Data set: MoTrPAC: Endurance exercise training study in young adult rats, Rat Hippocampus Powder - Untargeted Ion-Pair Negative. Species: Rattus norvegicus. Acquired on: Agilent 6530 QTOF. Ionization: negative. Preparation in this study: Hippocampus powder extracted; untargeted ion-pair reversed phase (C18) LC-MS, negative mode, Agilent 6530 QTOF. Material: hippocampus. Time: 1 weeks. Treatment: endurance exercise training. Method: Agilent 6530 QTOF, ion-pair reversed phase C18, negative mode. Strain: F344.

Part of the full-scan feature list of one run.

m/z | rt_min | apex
512.909 | 7.07 | 2.2e3
550.114 | 7.07 | 2.0e3
362.988 | 7.07 | 1.8e3
640.867 | 7.07 | 1.5e3
372.916 | 7.07 | 1.4e3
476.909 | 7.07 | 1.4e3
364.918 | 7.07 | 1.3e3
438.958 | 7.07 | 1.2e3
646.887 | 7.07 | 1.1e3
758.887 | 7.07 | 1.1e3
474.980 | 7.08 | 1.8e3
1037.935 | 7.08 | 1.6e3
496.962 | 7.08 | 1.5e3
1004.855 | 7.08 | 9.7e2
672.260 | 7.12 | 2.9e3
372.959 | 7.12 | 1.3e3
347.103 | 7.13 | 3.9e3
1064.030 | 7.13 | 1.7e3
991.165 | 7.13 | 1.3e3
982.019 | 7.13 | 1.2e3
1176.021 | 7.13 | 1.1e3
946.013 | 7.13 | 1.1e3
1108.114 | 7.13 | 1.1e3
229.012 | 7.15 | 4.6e3
894.050 | 7.15 | 3.2e3
914.099 | 7.15 | 3.0e3
930.053 | 7.15 | 2.8e3
906.136 | 7.15 | 2.7e3
1010.210 | 7.15 | 2.7e3
908.071 | 7.15 | 2.6e3
328.937 | 7.15 | 2.4e3
856.098 | 7.15 | 2.2e3
341.003 | 7.15 | 1.9e3
1028.025 | 7.15 | 1.4e3
916.036 | 7.15 | 1.3e3
132.924 | 7.15 | 1.2e3
880.034 | 7.15 | 1.1e3
1132.615 | 7.15 | 1.1e3
983.986 | 7.15 | 9.7e2
1005.650 | 7.17 | 4.4e3
468.129 | 7.17 | 3.9e3
652.047 | 7.17 | 3.0e3
1086.134 | 7.17 | 1.7e3
1138.619 | 7.17 | 1.7e3
1068.627 | 7.17 | 1.5e3
674.036 | 7.17 | 1.1e3
576.031 | 7.18 | 4.5e3
638.024 | 7.18 | 3.5e3
1012.629 | 7.18 | 3.1e3
1006.148 | 7.18 | 1.9e3
1016.642 | 7.18 | 1.3e3
459.032 | 7.18 | 1.2e3
1042.050 | 7.18 | 1.1e3
798.027 | 7.18 | 1.0e3
809.153 | 7.18 | 1.0e3
612.070 | 7.20 | 2.8e3
726.098 | 7.20 | 2.4e3
1071.632 | 7.20 | 1.5e3
826.105 | 7.20 | 1.2e3
601.078 | 7.22 | 3.3e3
982.153 | 7.22 | 2.6e3
798.076 | 7.22 | 2.0e3
655.995 | 7.22 | 1.9e3
812.043 | 7.22 | 1.7e3
836.118 | 7.22 | 1.5e3
1131.614 | 7.22 | 1.3e3
1082.620 | 7.22 | 1.2e3
601.579 | 7.22 | 1.2e3
196.029 | 7.23 | 4.1e3
698.078 | 7.23 | 3.9e3
1015.638 | 7.23 | 3.4e3
818.058 | 7.23 | 2.8e3
954.614 | 7.23 | 2.4e3
1064.625 | 7.23 | 2.0e3
700.076 | 7.23 | 1.9e3
543.061 | 7.23 | 1.5e3
1023.621 | 7.23 | 1.5e3
718.020 | 7.23 | 1.4e3
859.138 | 7.23 | 1.4e3
943.624 | 7.23 | 1.3e3
639.029 | 7.23 | 1.2e3
720.054 | 7.25 | 3.9e3
952.139 | 7.25 | 2.6e3
820.090 | 7.25 | 1.7e3
578.024 | 7.25 | 1.6e3
902.091 | 7.25 | 1.1e3
660.008 | 7.25 | 1.1e3
146.046 | 7.25 | 1.0e3
673.091 | 7.25 | 1.0e3
696.010 | 7.25 | 1.0e3
423.001 | 7.25 | 9.8e2
726.042 | 7.27 | 2.5e3
802.026 | 7.27 | 2.0e3
823.629 | 7.27 | 1.6e3
730.088 | 7.27 | 1.2e3
842.071 | 7.27 | 1.1e3
962.597 | 7.27 | 1.1e3
772.100 | 7.27 | 1.1e3
976.050 | 7.27 | 1.0e3
603.049 | 7.28 | 1.6e3
